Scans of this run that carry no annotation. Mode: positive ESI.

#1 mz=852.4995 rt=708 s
Ion m/z, height (%)
184.074, 100
86.097, 17
125.000, 12
146.982, 6
185.078, 5

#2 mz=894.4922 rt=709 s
Ion m/z, height (%)
184.074, 100
86.097, 21
894.494, 14
125.000, 11
91.933, 3

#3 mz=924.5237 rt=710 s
Ion m/z, height (%)
184.074, 100
86.097, 26
125.000, 11
91.933, 9
924.528, 9
185.077, 8
146.982, 6

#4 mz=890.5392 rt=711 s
Ion m/z, height (%)
184.074, 100
86.097, 26
125.000, 13
146.982, 3
91.934, 3

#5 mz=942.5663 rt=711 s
Ion m/z, height (%)
184.074, 100
86.097, 41
91.932, 28
942.573, 22
146.982, 21
125.000, 12
686.539, 5
685.539, 4
512.978, 4
883.915, 4
307.010, 3
71.074, 3
202.220, 3

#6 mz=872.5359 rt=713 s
Ion m/z, height (%)
184.074, 100
86.097, 30
146.982, 13
804.552, 10
125.000, 10
872.536, 6
91.930, 4
621.484, 3

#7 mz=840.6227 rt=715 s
Ion m/z, height (%)
184.074, 100
86.097, 15
782.570, 13
125.000, 8
185.077, 4
783.571, 3

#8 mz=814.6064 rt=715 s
Ion m/z, height (%)
184.074, 100
86.097, 16
756.556, 14
125.000, 6
91.931, 5
757.557, 4
60.082, 4

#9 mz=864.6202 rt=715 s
Ion m/z, height (%)
184.074, 100
86.097, 24
806.567, 16
125.000, 10
146.982, 9
91.933, 7
185.077, 4

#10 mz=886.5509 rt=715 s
Ion m/z, height (%)
184.074, 100
86.097, 26
91.931, 18
125.000, 14
886.546, 13
146.982, 3

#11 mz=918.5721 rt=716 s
Ion m/z, height (%)
184.074, 100
86.097, 21
125.000, 14
918.583, 11

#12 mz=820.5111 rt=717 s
Ion m/z, height (%)
184.074, 100
86.097, 37
761.451, 7
91.929, 7
635.219, 5
109.068, 5
79.960, 4
75.095, 4
60.082, 4

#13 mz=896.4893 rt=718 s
Ion m/z, height (%)
184.074, 100
86.097, 20
896.495, 13
125.000, 10
185.077, 5

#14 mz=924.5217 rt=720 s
Ion m/z, height (%)
184.074, 100
86.097, 24
125.000, 12
146.982, 8
185.077, 8
804.543, 7
91.929, 4

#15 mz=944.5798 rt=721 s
Ion m/z, height (%)
184.074, 100
86.097, 25
125.000, 12
146.982, 8
686.541, 7
944.585, 6
91.930, 4
185.077, 3

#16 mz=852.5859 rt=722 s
Ion m/z, height (%)
184.074, 100
86.097, 21
125.000, 12
784.586, 5
91.931, 5
60.082, 4
185.077, 4

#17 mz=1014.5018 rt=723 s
Ion m/z, height (%)
184.074, 100
86.097, 23
125.000, 16
185.077, 7

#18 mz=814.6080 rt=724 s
Ion m/z, height (%)
184.074, 100
86.097, 15
756.556, 15
125.000, 8
757.556, 4
185.077, 4
60.082, 3
91.932, 3

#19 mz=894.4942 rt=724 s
Ion m/z, height (%)
184.074, 100
86.097, 21
125.000, 10
894.490, 8
91.932, 6
185.077, 4

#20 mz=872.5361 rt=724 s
Ion m/z, height (%)
184.074, 100
86.097, 26
125.000, 11
146.982, 11
804.548, 9
872.524, 8
91.932, 5

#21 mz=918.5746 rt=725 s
Ion m/z, height (%)
184.074, 100
86.097, 20
918.581, 19
125.000, 13
185.077, 3

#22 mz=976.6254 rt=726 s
Ion m/z, height (%)
184.074, 100
86.097, 25
918.577, 18
125.000, 13
919.578, 6

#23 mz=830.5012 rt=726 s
Ion m/z, height (%)
184.074, 100
86.097, 23
125.000, 12
185.077, 6
830.499, 5
60.082, 4

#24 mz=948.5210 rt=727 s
Ion m/z, height (%)
184.074, 100
86.097, 26
125.000, 11
185.077, 7
146.982, 4

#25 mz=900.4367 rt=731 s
Ion m/z, height (%)
184.074, 100
86.097, 21
125.000, 13
900.443, 7
185.077, 5

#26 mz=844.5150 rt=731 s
Ion m/z, height (%)
184.074, 100
86.097, 29
125.000, 10
185.077, 9
91.933, 7
162.956, 4
60.082, 4
264.269, 4
186.078, 4
786.598, 4
71.074, 4
785.455, 4

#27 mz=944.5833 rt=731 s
Ion m/z, height (%)
184.074, 100
86.097, 24
125.000, 11
944.596, 6
91.930, 5
908.619, 4

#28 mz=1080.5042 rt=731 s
Ion m/z, height (%)
184.074, 100
1080.501, 22
86.097, 20
125.000, 15
185.077, 4
98.985, 4

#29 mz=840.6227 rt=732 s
Ion m/z, height (%)
184.074, 100
86.097, 16
782.571, 12
125.000, 8
60.082, 4
783.573, 3
185.077, 3

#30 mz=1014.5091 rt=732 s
Ion m/z, height (%)
184.074, 100
86.097, 24
125.000, 16
1014.512, 13
185.077, 6
978.529, 3

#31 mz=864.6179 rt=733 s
Ion m/z, height (%)
184.074, 100
86.097, 17
806.570, 16
125.000, 10
807.573, 5
60.082, 3

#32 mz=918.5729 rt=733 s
Ion m/z, height (%)
184.074, 100
86.097, 21
918.576, 14
125.000, 12

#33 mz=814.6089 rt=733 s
Ion m/z, height (%)
184.074, 100
86.097, 18
756.554, 11
125.000, 9
757.558, 4
185.077, 4

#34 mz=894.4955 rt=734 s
Ion m/z, height (%)
184.074, 100
86.097, 20
125.000, 12
894.493, 7
185.078, 5

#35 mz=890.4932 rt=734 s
Ion m/z, height (%)
184.074, 100
86.097, 20
125.000, 11
832.588, 9
185.077, 3
629.542, 3

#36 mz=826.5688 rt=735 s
Ion m/z, height (%)
184.074, 100
86.097, 19
125.000, 11
826.573, 9
60.082, 4

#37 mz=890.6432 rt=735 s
Ion m/z, height (%)
184.074, 100
86.097, 20
125.000, 11
832.590, 9
185.077, 4
833.591, 3

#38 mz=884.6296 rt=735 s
Ion m/z, height (%)
184.074, 100
86.097, 17
826.573, 16
125.000, 9
827.578, 4
185.077, 4

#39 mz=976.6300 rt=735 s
Ion m/z, height (%)
184.074, 100
918.579, 20
86.097, 17
125.000, 9
919.575, 5

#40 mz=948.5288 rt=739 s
Ion m/z, height (%)
184.074, 100
86.097, 22
125.000, 12
948.523, 8
185.077, 5

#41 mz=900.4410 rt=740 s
Ion m/z, height (%)
184.074, 100
86.097, 21
125.000, 12
900.440, 7
185.077, 5

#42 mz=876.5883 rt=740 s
Ion m/z, height (%)
184.074, 100
86.097, 17
125.000, 10
876.593, 6
185.077, 4

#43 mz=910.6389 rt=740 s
Ion m/z, height (%)
184.074, 100
86.097, 18
125.000, 12
91.933, 8
185.077, 6
852.576, 4
816.613, 4

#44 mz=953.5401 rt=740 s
Ion m/z, height (%)
184.074, 100
86.097, 22
125.000, 13
185.077, 7
953.535, 4

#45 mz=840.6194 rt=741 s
Ion m/z, height (%)
184.074, 100
86.097, 17
782.570, 13
125.000, 9
783.574, 4
60.082, 3

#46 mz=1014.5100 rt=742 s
Ion m/z, height (%)
184.074, 100
86.097, 23
125.000, 17
1014.518, 11
185.077, 4
978.522, 3

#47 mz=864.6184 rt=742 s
Ion m/z, height (%)
184.074, 100
806.570, 15
86.097, 14
125.000, 8
807.574, 4

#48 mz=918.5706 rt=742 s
Ion m/z, height (%)
184.074, 100
86.097, 20
918.576, 12
125.000, 12
185.077, 4

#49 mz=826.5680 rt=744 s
Ion m/z, height (%)
184.074, 100
86.097, 17
125.000, 11
826.573, 10
60.082, 4

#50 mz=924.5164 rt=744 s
Ion m/z, height (%)
184.074, 100
86.097, 20
125.000, 13
924.525, 12
185.077, 6

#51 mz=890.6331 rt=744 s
Ion m/z, height (%)
184.074, 100
86.097, 18
832.588, 13
125.000, 10
833.592, 4

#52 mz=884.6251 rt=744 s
Ion m/z, height (%)
184.074, 100
86.097, 17
826.573, 12
125.000, 8
827.576, 5
185.077, 4

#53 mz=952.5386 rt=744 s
Ion m/z, height (%)
184.074, 100
86.097, 20
125.000, 13
952.539, 7
185.077, 7

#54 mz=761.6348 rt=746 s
Ion m/z, height (%)
184.074, 100
86.097, 16
185.077, 12
125.000, 10
186.078, 5
60.082, 4

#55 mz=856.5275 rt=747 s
Ion m/z, height (%)
184.074, 100
86.097, 19
125.000, 10
185.077, 6
784.586, 4
60.082, 4

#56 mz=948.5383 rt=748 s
Ion m/z, height (%)
184.074, 100
86.097, 21
125.000, 12
948.529, 10
185.077, 4

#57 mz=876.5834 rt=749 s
Ion m/z, height (%)
184.074, 100
86.097, 19
125.000, 12
876.588, 6
185.077, 4

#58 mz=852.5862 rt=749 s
Ion m/z, height (%)
184.074, 100
86.097, 18
125.000, 10
852.590, 9
60.082, 3

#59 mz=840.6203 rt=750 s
Ion m/z, height (%)
184.074, 100
86.097, 18
782.571, 13
125.000, 10
60.082, 4

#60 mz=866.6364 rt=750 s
Ion m/z, height (%)
184.074, 100
808.586, 16
86.097, 15
125.000, 9
809.588, 6
185.077, 4

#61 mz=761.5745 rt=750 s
Ion m/z, height (%)
184.074, 100
185.077, 28
86.097, 21
186.078, 15
125.000, 12
87.100, 5
60.082, 5
761.579, 4

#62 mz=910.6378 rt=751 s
Ion m/z, height (%)
184.074, 100
86.097, 19
852.590, 14
125.000, 12

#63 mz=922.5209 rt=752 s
Ion m/z, height (%)
184.074, 100
86.097, 21
922.527, 13
125.000, 11

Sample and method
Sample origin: Homo sapiens
MS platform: Q-Exactive
Preparation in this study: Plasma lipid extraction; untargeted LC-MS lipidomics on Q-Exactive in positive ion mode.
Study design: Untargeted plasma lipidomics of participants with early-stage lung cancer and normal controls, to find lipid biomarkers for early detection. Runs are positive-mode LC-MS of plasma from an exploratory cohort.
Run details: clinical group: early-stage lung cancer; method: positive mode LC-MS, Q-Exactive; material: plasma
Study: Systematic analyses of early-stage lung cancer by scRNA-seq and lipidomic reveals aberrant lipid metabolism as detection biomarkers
